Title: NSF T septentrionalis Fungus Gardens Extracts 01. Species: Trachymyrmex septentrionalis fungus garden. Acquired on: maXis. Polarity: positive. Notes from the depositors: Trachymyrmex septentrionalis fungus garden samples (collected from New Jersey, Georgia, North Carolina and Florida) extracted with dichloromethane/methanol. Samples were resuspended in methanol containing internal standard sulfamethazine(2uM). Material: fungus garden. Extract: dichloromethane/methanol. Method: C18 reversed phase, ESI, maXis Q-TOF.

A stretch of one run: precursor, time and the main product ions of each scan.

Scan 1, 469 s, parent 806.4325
184.0735;12
239.1813;11
312.1975;12
427.1971;11
617.5621;14
653.8853;11
698.4003;12
746.4077;56
747.4192;25
806.4263;100

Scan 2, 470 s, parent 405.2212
220.0853;5
234.0988;6
249.1260;100
250.1271;13
265.2569;5
269.2221;5
312.1531;9
327.1751;50
327.2209;5
328.1739;12

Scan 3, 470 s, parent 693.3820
228.1260;2
283.2626;2
284.2636;3
311.2962;11
411.3625;7
412.3597;3
423.3572;17
424.3570;4
549.4929;4
693.3810;100

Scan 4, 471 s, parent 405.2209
177.1310;9
178.0708;9
209.0969;9
223.1076;9
249.1288;100
249.2008;10
250.1297;22
256.1920;9
327.1715;49
328.1793;14

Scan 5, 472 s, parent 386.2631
178.9732;13
206.1507;11
207.1151;7
219.1754;36
283.2499;7
343.2139;5
355.1857;10
367.2138;6
384.4161;5
386.2658;100

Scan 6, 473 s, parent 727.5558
309.2781;8
311.2942;6
370.1578;5
377.3134;9
386.2661;100
387.2764;26
388.2588;5
398.2644;5
622.6552;6
725.3793;12

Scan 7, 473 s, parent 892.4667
207.1400;8
338.2080;13
386.2662;9
547.3284;9
548.3615;9
626.3911;8
793.4387;9
832.4411;28
890.5013;9
892.4659;100

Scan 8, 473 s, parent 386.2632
171.1130;4
203.1409;11
219.1704;26
220.1762;10
237.0972;10
313.1302;17
366.3704;8
384.2417;13
384.3444;11
386.2641;100

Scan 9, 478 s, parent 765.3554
591.5273;2
707.3979;100
708.4002;41
709.4050;10
761.3328;2
762.3303;2

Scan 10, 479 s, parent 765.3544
283.2643;3
577.5200;4
591.5292;6
592.5248;2
707.3951;100
708.4009;39
709.4001;10

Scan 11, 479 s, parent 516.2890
255.1554;4
283.2583;6
329.1672;5
331.1483;4
376.1092;4
387.0093;4
421.2637;4
434.2108;100
435.2099;29
516.2898;35

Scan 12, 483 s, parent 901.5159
211.1328;38
229.1454;45
255.1615;79
401.2186;100
402.2218;34
445.2444;52
483.3010;34
629.3535;47
673.3782;41
901.5107;83
